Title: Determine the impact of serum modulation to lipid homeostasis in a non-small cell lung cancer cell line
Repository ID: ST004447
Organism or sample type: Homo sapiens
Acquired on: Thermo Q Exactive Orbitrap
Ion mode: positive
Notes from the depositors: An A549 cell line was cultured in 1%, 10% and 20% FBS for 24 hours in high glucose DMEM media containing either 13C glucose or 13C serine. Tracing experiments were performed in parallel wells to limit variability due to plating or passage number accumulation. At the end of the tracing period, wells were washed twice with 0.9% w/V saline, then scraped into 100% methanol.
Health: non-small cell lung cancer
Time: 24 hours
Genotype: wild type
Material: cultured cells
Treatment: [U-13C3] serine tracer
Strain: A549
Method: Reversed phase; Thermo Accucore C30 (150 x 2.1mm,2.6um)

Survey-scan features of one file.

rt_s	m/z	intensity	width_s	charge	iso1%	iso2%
1563	953.793	1.3e5	12	1	83	-
1563	753.725	9.3e4	6	1	60	-
1564	937.819	5.8e5	10	-	-	-
1564	746.623	9.4e4	6	-	-	-
1566	718.649	6.6e5	7	1	46	11
1566	984.895	3.7e5	19	1	75	29
1566	723.604	9.9e4	8	1	57	-
1567	304.299	8.5e4	58	-	-	-
1567	694.640	8.2e4	4	-	-	-
1567	605.550	1.0e5	11	-	-	-
1567	1206.332	8.3e4	174	-	-	-
1568	927.777	2.5e5	9	1	68	29
1570	888.837	1.1e5	15	-	-	-
1570	425.214	8.4e4	41	-	-	-
1571	453.239	8.5e4	35	-	-	-
1573	579.534	1.5e5	8	1	54	-
1574	745.669	1.9e5	14	-	-	-
1574	901.762	1.8e5	7	1	88	-
1575	607.566	1.0e5	10	-	-	-
1576	850.822	1.3e5	12	1	60	-
1576	914.853	1.1e5	10	1	69	-
1577	938.853	1.5e5	8	1	74	-
1578	862.822	1.1e5	9	-	-	-
1578	520.395	9.5e4	8	-	-	-
1579	659.573	9.3e4	6	-	-	-
1581	654.618	5.8e5	7	1	50	-
1581	744.665	3.5e5	13	-	-	-
1581	401.268	8.8e4	524	-	-	-
1581	824.805	8.8e4	7	1	61	-
1581	301.216	8.5e4	83	-	-	-
1582	972.895	2.6e5	11	1	71	26
1582	680.633	1.1e5	9	1	51	-
1582	240.232	9.6e4	132	-	-	-
1583	1060.926	5.0e5	8	1	75	-
1584	322.177	8.5e4	5	-	-	-
1584	1010.910	1.4e5	25	1	74	-
1585	946.880	4.5e5	9	1	69	23
1585	789.853	9.8e4	8	1	66	-
1585	1035.913	3.1e5	8	1	59	-
1587	775.636	1.8e5	7	1	53	-
1590	920.863	2.5e5	14	-	-	-
1594	921.868	1.7e5	13	-	-	-
1594	578.437	8.7e4	22	-	-	-
1595	891.857	1.5e5	11	-	-	-
1596	890.853	2.1e5	13	-	-	-
1597	1034.910	4.4e5	10	-	-	-
1598	203.052	8.2e4	302	-	-	-
1600	1062.942	1.7e5	10	-	-	-
1601	869.793	2.9e5	8	1	60	21
1601	894.848	1.9e5	10	1	60	-
1601	591.572	1.3e5	10	1	41	-
1602	1063.946	1.3e5	10	1	47	-
1602	892.866	8.7e4	9	-	-	-
1602	1008.894	3.0e5	8	1	76	-
1605	992.869	1.5e5	12	-	-	-
1605	1333.321	2.1e5	6	1	91	50
1606	680.633	4.3e5	7	1	47	-
1606	703.708	1.0e5	6	-	-	-
1606	565.556	2.8e5	8	1	39	-
1606	1331.233	2.1e5	6	1	104	59
1606	520.395	8.5e4	52	-	-	-
1607	843.776	3.1e5	6	1	54	24
1607	804.489	8.9e4	552	-	-	-
1607	1332.083	8.2e4	5	-	-	-
1608	991.865	2.1e5	15	-	-	-
1608	689.563	1.9e5	8	-	-	-
1609	521.326	8.1e4	6	-	-	-
1610	1324.188	3.9e5	7	1	105	49
1610	965.850	3.5e5	12	1	79	22
1610	696.665	2.9e5	9	1	45	-
1610	982.826	8.4e4	9	-	-	-
1610	910.258	8.3e4	61	-	-	-
1610	718.385	8.1e4	59	-	-	-
1611	1088.956	1.5e5	7	1	94	36
1611	1345.251	1.0e5	6	1	126	90
1612	694.649	4.4e5	9	1	59	-
1612	981.824	9.6e4	14	-	-	-
1613	596.329	8.3e4	3	-	-	-
1613	491.374	8.2e4	17	-	-	-
1613	322.174	1.5e5	635	-	-	-
1615	1012.926	2.8e5	19	1	67	33
1615	939.834	2.4e5	18	1	62	-
1615	1063.944	1.1e5	10	-	-	-
1615	1292.313	8.1e4	13	-	-	-
1617	1037.928	1.1e5	31	-	-	-
1617	936.886	4.9e5	17	-	-	-
1617	720.665	2.3e5	8	1	60	-
1619	937.891	1.1e5	23	-	-	-
1621	1293.217	1.4e5	7	1	106	60
1622	1251.179	8.2e4	4	-	-	-
1623	647.573	4.1e5	9	1	45	12
1623	1272.157	1.8e5	6	1	99	42
1623	746.681	1.8e5	8	1	63	-
1623	358.367	1.2e5	862	-	-	-
1623	371.358	9.1e4	10	-	-	-
1623	1038.941	1.2e5	9	-	-	-
1625	396.295	3.7e5	1038	-	-	-
1627	772.696	5.6e5	7	1	54	19
1627	913.819	2.2e5	8	1	65	-
1629	1001.929	1.5e5	10	1	44	-
1631	1000.925	2.2e5	10	-	-	-
1633	817.884	1.0e5	8	1	60	-
1633	974.911	3.5e5	10	-	-	-
1634	976.917	9.1e4	20	-	-	-
1635	656.633	1.3e5	8	1	46	-
1637	975.914	2.6e5	12	-	-	-
1637	1038.941	8.7e4	9	-	-	-
1638	682.649	1.3e5	7	-	-	-
1641	798.712	1.8e5	7	1	54	-
1643	491.374	9.3e4	76	-	-	-
1647	584.291	8.4e4	41	-	-	-
1649	1062.941	3.6e5	8	1	83	36
1651	948.895	2.0e5	23	1	68	-
1652	892.869	1.8e5	11	1	65	-
1655	1036.926	3.6e5	9	1	75	40
1655	1019.897	1.5e5	10	1	88	-
1657	922.879	2.2e5	9	1	54	-
1659	1009.855	8.2e4	13	1	90	-
1659	993.881	2.8e5	9	1	73	28
1660	871.808	9.1e4	6	1	53	-
1661	866.853	4.1e5	8	1	69	20
1661	299.164	1.0e5	504	-	-	-
1661	464.130	8.3e4	32	-	-	-
1662	1040.957	1.0e5	23	1	81	-
1665	322.176	8.4e4	6	-	-	-
1667	698.671	9.2e4	7	-	-	-
1669	1064.957	1.6e5	9	1	67	-
1669	701.621	9.6e4	6	1	62	-
1670	369.351	3.5e5	10	1	27	-
1670	1100.274	1.3e5	490	-	-	-
1672	341.305	1.1e5	461	-	-	-
1672	283.169	1.1e5	552	-	-	-
1672	722.680	1.1e5	9	1	50	-
1673	1038.941	1.0e5	11	1	78	-
1674	748.696	1.3e5	9	1	63	-
1674	290.159	8.5e4	579	-	-	-
1675	968.869	2.0e5	9	1	32	-
1677	967.866	2.7e5	12	-	-	-
1677	774.712	1.4e5	9	1	65	-
1677	1091.975	1.1e5	8	-	-	-
1677	549.416	8.7e4	103	-	-	-
1678	453.238	9.5e4	167	-	-	-
1679	343.105	1.4e5	494	-	-	-
1679	299.079	9.7e4	434	-	-	-
1679	1090.972	1.2e5	8	-	-	-
1679	1028.957	9.5e4	9	-	-	-
1681	941.850	1.6e5	10	1	72	-
1681	939.904	8.7e4	8	-	-	-
1683	1064.956	1.2e5	8	1	79	-
1684	800.727	1.3e5	8	-	-	-
1686	1003.944	1.5e5	9	-	-	-
1686	344.225	1.3e5	523	-	-	-
1686	670.649	4.6e5	8	1	53	-
1686	369.351	3.8e5	9	1	31	-
1686	675.604	1.2e5	8	-	-	-
1690	541.291	1.4e5	55	2	46	-
1692	313.179	1.2e5	559	-	-	-
1692	450.233	1.0e5	817	-	-	-
1693	505.496	8.8e4	211	-	-	-
1693	342.336	8.2e4	218	-	-	-
1694	951.913	9.1e4	13	-	-	-
1697	1002.941	2.1e5	12	-	-	-
1697	538.287	8.7e4	434	-	-	-
1698	322.176	1.2e5	7	-	-	-
1700	271.169	4.2e5	802	1	21	-
1700	285.184	2.3e5	724	-	-	-
1700	235.119	1.8e5	529	-	-	-
1700	332.119	1.5e5	483	-	-	-
1700	578.437	9.5e4	80	-	-	-
1701	976.926	3.8e5	10	1	64	27
1702	547.531	9.0e4	367	-	-	-
1702	541.793	8.6e4	57	-	-	-
1702	1043.975	1.9e5	12	1	41	-
1702	209.081	1.7e5	726	-	-	-
1703	299.061	5.3e5	884	-	-	-
1703	389.111	3.6e5	894	-	-	-
1703	285.100	2.2e5	702	-	-	-
1704	224.063	1.4e5	681	-	-	-
1704	304.299	8.7e4	233	-	-	-
1704	1042.972	2.2e5	13	-	-	-
1704	1250.301	1.1e5	12	-	-	-
1704	256.263	8.6e4	378	-	-	-
1706	1314.313	1.2e5	107	-	-	-
1706	322.177	9.4e4	4	-	-	-
1706	631.193	8.1e4	102	-	-	-
1708	1378.325	1.1e5	247	-	-	-
1709	950.910	2.5e5	9	1	77	26
1709	329.174	8.7e4	364	-	-	-
1709	1292.311	9.4e4	128	-	-	-
1711	310.143	1.7e5	494	-	-	-
1715	549.416	8.6e4	52	-	-	-
1715	380.241	1.8e5	559	-	-	-
1716	417.729	2.1e5	198	-	-	-
1716	226.042	8.6e4	535	-	-	-
1716	750.712	9.0e4	8	-	-	-
1717	300.061	1.1e5	267	-	-	-
1717	482.447	9.3e4	465	-	-	-
1720	565.538	1.8e5	427	-	-	-
1722	391.284	1.2e5	299	-	-	-
1723	1021.912	1.2e5	10	1	75	-
